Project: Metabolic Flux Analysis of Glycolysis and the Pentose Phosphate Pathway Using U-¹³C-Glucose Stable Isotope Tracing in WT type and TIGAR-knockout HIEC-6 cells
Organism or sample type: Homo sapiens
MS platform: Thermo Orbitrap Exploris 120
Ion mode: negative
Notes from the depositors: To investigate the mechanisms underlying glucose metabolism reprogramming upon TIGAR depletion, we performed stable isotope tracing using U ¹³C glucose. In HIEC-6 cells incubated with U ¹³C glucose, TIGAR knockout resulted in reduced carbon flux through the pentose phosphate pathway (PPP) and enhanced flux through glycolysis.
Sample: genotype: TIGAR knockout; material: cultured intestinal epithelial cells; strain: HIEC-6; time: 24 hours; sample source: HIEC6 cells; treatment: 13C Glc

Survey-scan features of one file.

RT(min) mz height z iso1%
5.22 328.0585 4.8e5 1 16
5.22 310.0900 4.2e5 - -
5.22 99.9257 3.5e5 - -
5.22 361.9962 2.6e5 1 10
5.22 161.0455 2.5e5 - -
5.22 330.0653 2.2e5 1 28
5.22 272.0888 2.1e5 1 11
5.22 362.9939 2.7e5 - -
5.22 165.0589 2.0e5 - -
5.22 136.8917 1.4e6 - -
5.22 117.9287 1.3e6 - -
5.22 135.8948 4.8e5 1 8
5.23 176.8953 8.3e5 - -
5.23 669.1344 3.8e5 1 22
5.23 132.9002 2.5e5 - -
5.23 159.9392 2.2e5 - -
5.23 674.1510 2.8e5 1 16
5.24 192.9114 8.5e5 - -
5.24 118.9269 3.4e5 - -
5.24 203.0231 2.6e5 - -
5.24 158.9391 1.4e6 - -
5.25 117.9287 1.4e6 - -
5.25 135.8948 5.1e5 - -
5.26 201.0255 1.7e6 - -
5.26 118.9269 3.7e5 - -
5.28 158.9391 1.5e6 - -
5.29 567.0525 3.5e5 - -
5.29 572.0694 2.7e5 - -
5.29 694.1176 2.0e5 1 22
5.29 689.1008 2.5e5 1 19
5.30 667.1187 1.6e6 1 21
5.30 672.1355 1.3e6 1 15
5.30 540.0539 7.9e5 1 22
5.30 662.1020 3.1e5 1 23
5.30 549.0841 3.0e5 - -
5.30 130.0417 2.5e5 - -
5.30 150.0593 9.8e5 - -
5.30 167.9665 3.8e5 - -
5.30 544.0674 1.9e5 - -
5.31 158.9391 1.9e6 - -
5.31 104.0625 4.5e5 - -
5.31 318.0766 3.1e5 - -
5.31 250.0309 1.9e5 - -
5.31 102.9493 1.6e6 - -
5.31 132.0487 1.2e6 - -
5.31 98.9391 9.6e5 - -
5.31 193.0262 5.1e5 - -
5.31 322.0715 3.5e5 - -
5.31 200.9864 3.4e5 - -
5.31 309.0762 2.9e5 - -
5.31 836.1537 2.3e5 - -
5.32 169.9735 7.7e5 - -
5.32 196.8949 2.6e5 - -
5.32 406.0017 2.0e5 - -
5.32 231.0986 1.6e6 1 15
5.32 262.9846 9.0e5 1 15
5.32 243.9763 8.5e5 1 10
5.32 170.0345 5.3e5 - -
5.32 187.9810 4.9e5 - -
5.32 137.9653 3.8e5 - -
5.32 195.0510 3.3e5 - -
5.32 308.0988 3.2e5 - -
5.32 209.9500 3.2e5 - -
5.32 382.1214 3.2e5 - -
5.32 263.9934 3.1e5 - -
5.32 841.1710 2.9e5 - -
5.32 198.9578 2.7e5 - -
5.32 223.0835 2.6e5 - -
5.32 84.9387 1.5e6 - -
5.32 350.0165 1.4e6 1 14
5.32 215.9605 1.2e6 1 10
5.32 140.9843 1.2e6 - -
5.32 352.0231 1.1e6 - -
5.32 168.0278 1.1e6 - -
5.32 166.9603 8.4e5 - -
5.32 320.0978 7.9e5 - -
5.32 116.9209 6.1e5 - -
5.32 225.9813 4.6e5 - -
5.32 159.9392 3.5e5 - -
5.32 353.0320 3.5e5 - -
5.32 133.0143 3.4e5 - -
5.32 314.1189 2.9e5 - -
5.32 142.9910 2.8e5 - -
5.32 204.9912 2.6e5 - -
5.32 140.9811 2.5e5 - -
5.32 83.9308 2.4e5 - -
5.32 303.0835 2.1e5 - -
5.32 137.9865 2.1e5 - -
5.32 219.9740 2.1e5 - -
5.32 129.0194 2.1e5 - -
5.32 338.0663 2.0e5 - -
5.32 97.9313 1.9e5 - -
5.32 332.8500 1.9e5 - -
5.33 106.0695 1.6e6 - -
5.33 203.0866 1.3e6 - -
5.33 349.0187 9.4e5 1 15
5.33 351.0255 8.9e5 1 32
5.33 250.9880 7.6e5 - -
5.33 339.0696 7.3e5 - -
5.33 211.0282 5.3e5 - -
5.33 141.9876 5.3e5 - -
5.33 374.0050 5.0e5 1 37
5.33 371.0006 4.8e5 - -
5.33 228.9607 4.4e5 - -
5.33 114.9493 3.8e5 - -
5.33 168.9670 3.6e5 - -
5.33 218.9422 3.5e5 - -
5.33 361.0516 3.2e5 - -
5.33 244.9739 3.2e5 - -
5.33 342.0797 3.0e5 - -
5.33 322.1045 3.0e5 - -
5.33 218.9706 2.9e5 - -
5.33 543.0404 2.8e5 - -
5.33 237.0914 2.8e5 - -
5.33 265.1479 2.5e5 - -
5.33 113.0155 2.4e5 - -
5.33 172.0413 2.2e5 - -
5.33 85.9388 2.1e5 - -
5.33 218.0670 2.1e5 - -
5.33 542.0424 2.1e5 - -
5.33 140.9560 2.0e5 - -
5.33 221.0771 2.0e6 1 12
5.33 229.9673 1.6e6 1 28
5.33 98.9391 1.5e6 - -
5.33 168.9702 1.5e6 - -
5.33 249.9846 1.5e6 - -
5.33 191.0197 1.4e6 1 12
5.33 201.0710 1.3e6 1 15
5.33 181.9763 1.3e6 1 9
5.33 186.9777 1.3e6 - -
5.33 86.9543 1.1e6 - -
5.33 201.9813 1.0e6 1 12
5.33 318.0910 9.9e5 - -
5.33 98.0247 9.2e5 1 12
5.33 246.9712 8.6e5 - -
5.33 354.0298 7.9e5 1 36
5.33 231.9740 7.2e5 - -
5.33 187.9811 6.2e5 - -
5.33 261.9867 6.1e5 1 30
5.33 217.9673 5.6e5 - -
5.33 147.0429 4.2e5 - -
5.33 341.0763 4.1e5 - -
5.33 264.9913 4.0e5 - -
5.33 138.9493 4.0e5 - -
5.33 359.0449 4.0e5 - -
5.33 248.9778 3.8e5 - -
5.33 132.9235 3.5e5 - -
5.33 216.0990 3.5e5 - -
5.33 340.0728 3.2e5 - -
5.33 323.9484 3.1e5 - -
5.33 112.0121 2.8e5 - -
5.33 113.9263 2.8e5 - -
5.33 363.0583 2.7e5 - -
5.33 521.9834 2.4e5 - -
5.33 354.0357 2.4e5 - -
5.33 209.1547 2.4e5 - -
5.33 121.9704 2.4e5 - -
5.33 364.0617 2.4e5 - -
5.33 375.0142 2.3e5 - -
5.33 109.9340 2.3e5 - -
5.33 205.9947 2.1e5 - -
5.33 195.0331 2.1e5 - -
5.33 180.8421 2.0e5 - -
5.33 138.9686 1.9e5 - -
5.33 178.8441 1.9e5 - -
5.34 319.0944 1.4e6 - -
5.34 337.0630 8.5e5 - -
5.34 371.9983 7.8e5 - -
5.34 316.0843 5.3e5 - -
5.34 321.1012 5.2e5 - -
5.34 203.9880 4.8e5 - -
5.34 373.0075 4.6e5 - -
5.34 163.9657 3.9e5 - -
5.34 188.9843 3.9e5 - -
5.34 376.0117 2.6e5 - -
5.34 225.9661 2.4e5 - -
5.34 228.9445 2.3e5 - -
5.34 540.0357 2.2e5 - -
5.34 343.0830 1.9e5 - -
5.34 372.9633 1.4e6 1 11
5.34 111.0088 1.0e6 - -
5.34 223.0838 9.8e5 1 23
5.34 323.0092 3.4e5 1 36
5.34 92.0345 3.0e5 - -
5.34 232.9774 2.9e5 - -
5.35 321.0023 8.2e5 - -
5.35 134.0370 8.1e5 - -
5.35 173.0092 8.0e5 - -
5.35 168.9894 3.2e5 - -
5.35 316.0243 3.1e5 - -
5.35 307.1148 2.5e5 - -
5.35 303.0721 2.2e5 - -
5.35 115.0037 4.0e5 - -
5.35 301.0654 2.7e5 - -
5.35 133.0336 2.5e5 - -
5.35 90.0471 2.1e5 - -
5.36 310.0715 1.0e6 1 11
5.36 135.0403 6.7e5 - -
5.36 125.9653 3.7e5 - -
5.36 143.9758 3.4e5 - -
5.36 336.0011 2.5e5 - -
5.36 136.0437 2.1e5 - -
5.36 231.9555 2.0e5 - -
5.36 88.0404 9.9e5 - -
5.36 426.1618 3.3e5 1 16
5.37 176.8953 8.8e5 - -
5.37 325.0246 2.0e5 - -
5.37 248.9689 1.1e6 1 13
5.37 192.9114 1.0e6 - -
5.37 316.8901 5.9e5 1 24
5.37 247.9711 4.8e5 - -
5.37 304.9791 4.4e5 - -
5.37 249.9665 2.1e5 - -
5.37 251.9790 2.0e5 - -
5.38 238.9128 3.6e5 - -
5.38 225.0993 3.6e5 1 15
5.38 177.9031 3.5e5 - -
5.38 199.8510 3.0e5 - -
5.38 273.8831 2.7e5 - -
5.38 240.8708 2.4e5 - -
5.39 236.9528 7.2e5 1 4
5.39 114.9341 6.1e5 - -
5.39 192.9114 1.1e6 - -
5.39 233.0690 2.6e5 1 14
5.40 136.8917 1.5e6 - -
5.40 117.9287 1.5e6 1 9
5.40 158.9391 1.2e6 - -
5.40 135.8948 5.6e5 - -
5.40 118.9269 4.0e5 - -
5.40 132.9002 3.0e5 - -
5.40 176.8953 1.0e6 - -
5.42 176.8953 9.2e5 - -
5.43 158.9391 1.2e6 - -
5.43 270.0030 2.0e5 - -
5.43 317.9768 2.0e5 - -
5.44 99.9257 3.6e5 - -
5.45 345.1415 2.3e5 1 18
5.45 141.0170 2.0e6 - -
5.45 136.8917 1.4e6 - -
5.46 176.8953 9.3e5 - -
5.47 136.8917 1.4e6 - -
5.47 118.9269 3.7e5 - -
5.47 188.0564 2.4e5 - -
5.47 191.9841 6.1e5 - -
5.48 199.8510 1.9e5 - -
5.48 192.9114 1.0e6 - -
5.48 118.9269 3.8e5 - -
5.49 211.9292 2.6e5 - -
5.49 132.9002 2.4e5 - -
5.49 481.9829 2.1e5 - -
5.49 117.9287 1.4e6 - -
5.49 176.0475 5.2e5 - -
5.49 323.1461 3.5e5 1 16
5.50 135.8948 5.2e5 - -
5.50 190.9860 2.6e5 - -
5.50 176.0475 1.1e6 - -
5.50 174.0408 9.8e5 1 14
5.50 177.0508 2.6e5 - -
5.50 179.0577 2.2e5 - -
5.51 216.9445 3.7e5 - -
5.51 99.9257 3.4e5 - -
5.51 178.0542 3.0e5 - -
5.51 114.0197 2.2e5 - -
5.51 75.0362 3.2e5 - -
5.52 136.8917 1.5e6 - -
5.52 117.9286 1.3e6 - -
5.53 99.0088 6.5e5 1 6
5.53 118.9269 3.8e5 - -
5.53 121.0328 3.5e5 - -
5.53 76.0396 2.6e5 - -
5.53 120.0294 4.7e5 - -
5.53 198.9340 2.3e5 - -
5.53 174.0165 2.1e5 - -
5.54 216.9446 1.4e6 1 5
5.54 96.9696 2.6e5 - -
5.56 480.1836 5.5e5 1 19
5.56 671.0187 1.9e5 1 45
5.56 136.8917 1.8e6 - -
5.56 118.9183 5.4e5 - -
5.56 99.9257 3.6e5 - -
5.56 98.9490 3.4e5 - -
5.56 273.9417 2.7e5 - -
5.56 306.5469 2.3e5 - -
5.56 82.9541 2.3e5 - -
5.56 215.8595 2.0e5 - -
5.57 158.9391 2.1e6 1 3
5.57 636.0830 1.1e6 1 15
5.57 269.9316 9.7e5 - -
5.57 628.0562 7.6e5 1 19
5.57 135.8948 7.2e5 1 8
5.57 634.0764 7.0e5 1 51
5.57 197.8949 6.1e5 1 10
5.57 364.9677 5.4e5 - -
5.57 197.9027 4.5e5 - -
5.57 705.9995 4.2e5 1 22
5.57 714.0263 4.2e5 1 30
5.57 111.0200 4.0e5 - -
5.57 132.9002 3.7e5 - -
5.57 712.0195 3.3e5 1 45
5.57 302.5335 3.0e5 2 24
5.57 639.0930 2.9e5 1 41
5.57 194.9005 2.8e5 - -
5.57 610.0875 2.6e5 - -
5.57 159.9392 2.5e5 - -
5.57 100.9336 2.4e5 - -
5.57 719.0429 2.3e5 - -
5.57 711.0156 2.0e5 - -
5.57 179.8921 1.8e6 - -
5.57 349.9033 1.7e6 1 15
5.57 214.8593 1.6e6 - -
5.57 193.9033 1.4e6 - -
5.57 78.9590 1.3e6 - -
5.57 178.8843 1.2e6 - -
5.57 172.0008 1.0e6 - -
5.57 199.8510 8.3e5 - -
5.57 191.9838 7.4e5 - -
5.57 203.0866 6.4e5 - -
5.57 222.9016 5.5e5 - -
5.57 270.9228 4.4e5 - -
5.57 345.0089 4.4e5 - -
5.57 235.9049 4.2e5 - -
5.57 268.9160 4.1e5 - -
5.57 253.9155 4.1e5 - -
5.57 633.0729 3.8e5 - -
5.57 641.1009 3.5e5 1 30
5.57 181.9001 3.2e5 - -
5.57 265.0426 3.1e5 - -
5.57 164.9050 3.0e5 - -
5.57 316.7790 2.9e5 - -
5.57 289.9367 2.3e5 - -
5.57 305.5436 2.0e5 2 31
5.58 218.8519 9.0e5 1 9
5.58 201.0710 4.9e5 1 23
5.58 101.0244 2.4e5 - -
5.58 200.9496 1.9e5 - -
5.59 136.8917 1.9e6 - -
5.60 191.9838 6.6e5 - -
5.60 272.8832 1.6e6 - -
5.60 176.8953 9.4e5 - -
5.60 177.9031 2.9e5 - -
5.61 117.9287 1.4e6 - -
5.61 158.9391 9.7e5 - -
5.62 141.0170 1.7e6 - -
5.62 114.9341 6.6e5 - -
5.62 118.9269 4.2e5 - -
5.62 191.9839 7.6e5 - -
5.62 317.9768 2.1e5 - -
5.63 370.9227 2.4e5 - -
5.63 211.9292 2.3e5 - -
5.63 135.8948 5.8e5 - -
5.65 158.9391 9.8e5 1 2
5.65 136.8917 1.5e6 - -
5.65 192.9114 1.0e6 - -
5.65 129.0194 2.1e5 - -
5.66 273.8831 3.6e5 1 11
5.66 214.8594 2.0e6 - -
5.66 336.0694 1.3e6 - -
5.66 218.8519 1.0e6 1 12
5.66 274.8723 1.0e6 - -
5.66 199.8510 8.2e5 - -
5.66 276.8205 6.7e5 1 32
5.66 292.8367 5.9e5 - -
5.66 271.9261 5.9e5 - -
5.66 333.9540 5.6e5 - -
5.66 147.0299 2.5e5 - -
5.66 215.8595 2.1e5 - -
5.66 200.8512 2.1e5 - -
5.67 333.0593 1.9e6 1 10
5.67 469.7998 8.9e5 - -
5.67 213.9083 8.9e5 - -
5.67 567.7767 5.5e5 - -
5.67 202.9690 4.1e5 - -
5.67 602.7123 2.5e5 - -
5.67 601.7146 2.0e5 - -
5.68 259.8585 2.4e5 - -
5.68 172.0008 2.0e5 - -
5.68 448.8154 7.5e5 - -
5.68 412.8823 6.6e5 - -
5.68 169.9852 4.0e5 - -
5.68 120.0316 3.2e5 - -
5.68 374.9109 2.5e5 - -
5.68 666.7191 2.5e5 - -
5.69 349.8409 1.4e6 - -
5.69 348.8431 1.4e6 - -
5.69 298.8585 3.9e5 - -
5.69 397.8897 3.2e5 - -
5.69 330.8794 2.9e5 - -
5.69 510.8592 2.3e5 - -
5.69 93.0207 2.2e5 - -
5.69 634.7453 2.1e5 - -
5.69 178.9402 1.6e6 - -
5.69 446.8201 1.6e6 - -
5.69 98.9739 1.5e6 - -
5.69 398.8861 1.2e6 - -
5.69 436.8279 1.1e6 - -
5.69 180.8827 7.7e5 - -
5.69 260.9391 4.5e5 - -
5.69 318.9198 4.2e5 - -
5.69 331.8305 4.0e5 - -
5.69 412.8697 3.7e5 - -
